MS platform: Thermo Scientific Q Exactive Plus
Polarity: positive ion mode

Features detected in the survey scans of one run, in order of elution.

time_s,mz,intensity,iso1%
649,492.5032,9.6e5,-
649,492.7037,8.4e5,-
649,605.3731,8.3e5,-
649,495.9085,8.1e5,-
649,492.3024,8.0e5,17
649,499.3134,7.6e5,-
649,489.2986,7.4e5,-
649,605.1216,7.1e5,59
649,502.9196,7.1e5,-
649,601.1158,7.0e5,-
649,596.6087,6.9e5,77
649,592.3520,6.7e5,81
649,495.7078,6.7e5,-
649,600.8653,6.5e5,64
649,496.1091,6.3e5,-
649,596.8593,6.3e5,34
649,610.1309,6.2e5,-
649,592.6028,6.1e5,-
649,499.5141,5.7e5,-
649,651.3740,4.3e6,66
649,585.3349,1.9e6,62
649,642.8607,1.6e6,60
649,614.3377,1.0e6,60
649,634.3474,9.1e5,70
649,576.8218,8.4e5,54
650,514.9296,2.7e6,-
650,639.1536,2.4e6,-
650,514.7290,2.2e6,-
650,515.1302,2.1e6,-
650,638.9026,1.8e6,96
650,620.6354,1.7e6,40
650,501.3085,1.2e6,-
650,634.8967,1.2e6,107
650,626.3835,1.2e6,44
650,511.5244,1.2e6,-
650,630.6406,1.1e6,-
650,497.9033,1.0e6,-
650,621.8760,1.0e6,73
650,511.3238,9.8e5,-
650,504.7139,9.7e5,-
650,626.1331,9.7e5,74
650,497.7026,9.5e5,-
650,515.3309,9.5e5,-
650,630.3891,9.4e5,79
650,622.1272,9.2e5,52
650,639.6552,9.0e5,-
650,634.6461,8.3e5,88
650,498.1039,8.3e5,-
650,507.9185,8.2e5,-
650,501.1079,8.0e5,-
650,501.5094,7.7e5,-
650,504.9145,7.3e5,-
650,508.1193,7.2e5,-
650,511.7247,6.8e5,-
650,504.5132,6.5e5,-
650,602.1166,5.5e5,-
650,508.3201,5.3e5,-
651,620.8862,1.2e6,-
651,649.7352,9.6e5,94
651,492.0610,7.8e5,-
651,491.8101,7.8e5,40
651,612.1224,6.7e5,-
651,601.8663,5.8e5,63
653,523.7347,3.4e6,-
653,523.5341,3.2e6,-
653,523.9353,2.5e6,-
653,650.1600,2.1e6,42
653,631.6419,1.6e6,-
653,649.9088,1.5e6,119
653,524.1357,1.4e6,-
653,631.3912,1.2e6,84
653,506.7083,1.1e6,-
653,510.1135,1.1e6,-
653,520.3295,1.1e6,-
653,520.5299,1.0e6,-
653,637.3899,9.6e5,39
653,506.9089,9.6e5,-
653,509.9129,9.3e5,-
653,513.5190,9.0e5,25
653,641.6468,8.8e5,40
653,506.5077,8.6e5,-
653,510.3140,8.5e5,-
653,633.1334,8.5e5,45
653,645.9035,8.5e5,-
653,520.1286,8.2e5,-
653,516.9242,8.2e5,-
653,516.7235,7.8e5,-
653,508.9204,7.6e5,-
653,632.8822,7.4e5,82
653,513.3182,7.2e5,-
653,641.3955,7.1e5,83
653,517.1247,7.1e5,-
653,656.3602,7.1e5,63
653,513.7194,6.9e5,-
653,637.1396,6.0e5,122
653,645.6527,5.6e5,116
653,509.1213,5.3e5,-
653,612.8729,5.2e5,68
653,673.3869,3.6e6,69
653,607.3480,1.9e6,55
653,250.1121,1.9e6,-
653,664.8738,1.2e6,61
653,636.3508,8.7e5,56
653,598.8347,7.7e5,71
653,331.0811,6.4e5,-
653,664.7450,5.9e5,-
653,623.1291,5.6e5,-
653,506.2593,5.6e5,-
654,532.5400,3.7e6,-
654,532.7405,2.9e6,-
654,532.3393,2.6e6,-
654,661.1666,1.7e6,41
654,532.9412,1.4e6,-
654,515.5136,1.2e6,-
654,529.1346,1.2e6,-
654,518.9189,1.2e6,-
654,660.9159,1.1e6,118
654,523.3377,1.1e6,55
654,642.3983,1.1e6,85
654,503.0673,1.0e6,-
654,518.7182,1.0e6,-
654,525.7293,9.2e5,-
654,277.1434,9.1e5,-
654,522.3242,8.8e5,-
654,515.7141,8.7e5,-
654,502.8166,8.6e5,52
654,529.3356,8.5e5,-
654,515.3130,8.4e5,-
654,519.1195,8.3e5,-
654,525.9302,8.2e5,-
654,528.9339,8.2e5,-
654,525.5289,7.5e5,-
654,656.9096,7.4e5,-
654,522.5248,7.2e5,-
654,648.3966,7.1e5,45
654,533.1417,7.1e5,-
654,522.1236,7.0e5,-
654,652.6535,6.4e5,45
654,644.1399,6.2e5,51
654,648.1460,6.0e5,106
654,643.8884,5.3e5,89
655,245.1534,2.3e6,-
655,642.6482,1.1e6,40
655,517.7255,1.1e6,-
655,517.5249,8.1e5,-
655,517.9265,6.4e5,-
656,514.0739,1.1e6,-
656,513.8230,9.9e5,71
657,695.3999,3.7e6,69
657,541.3449,3.3e6,-
657,541.1443,2.6e6,-
657,541.5455,2.5e6,-
657,524.3187,1.4e6,-
657,541.7462,1.4e6,-
657,354.2484,1.4e6,17
657,672.1730,1.3e6,-
657,671.9220,1.1e6,90
657,527.5230,1.1e6,-
657,524.5192,1.1e6,-
657,527.7239,1.1e6,-
657,531.1291,1.1e6,-
657,686.8867,1.1e6,65
657,537.9400,1.0e6,-
657,653.6548,1.0e6,-
657,538.1405,1.0e6,-
657,534.5344,9.3e5,-
657,527.9245,9.3e5,-
657,524.1177,8.9e5,-
657,526.3301,8.3e5,-
657,653.4035,8.1e5,77
657,537.7391,7.7e5,-
657,530.9286,7.6e5,-
657,667.9162,7.4e5,-
657,659.4029,7.2e5,-
657,534.3338,6.9e5,-
657,524.7201,6.7e5,-
657,678.3730,6.6e5,71
657,655.1461,6.6e5,-
657,534.7352,6.5e5,-
657,526.7316,6.4e5,-
657,531.3300,6.3e5,-
657,654.8948,6.2e5,99
657,663.6596,6.1e5,-
657,528.1250,6.1e5,-
657,668.1671,6.1e5,-
657,538.3407,5.5e5,-
657,337.2218,5.5e5,-
657,629.3610,1.7e6,65
657,513.2978,1.1e6,-
657,526.5308,9.3e5,-
657,620.8480,6.8e5,61
657,664.4108,6.6e5,91
657,347.2426,6.4e5,-
658,550.1501,4.1e6,-
658,549.9495,2.9e6,-
658,550.3509,2.8e6,-
658,589.3014,2.0e6,39
658,550.5516,1.8e6,-
658,537.3526,1.4e6,-
658,536.5291,1.3e6,-
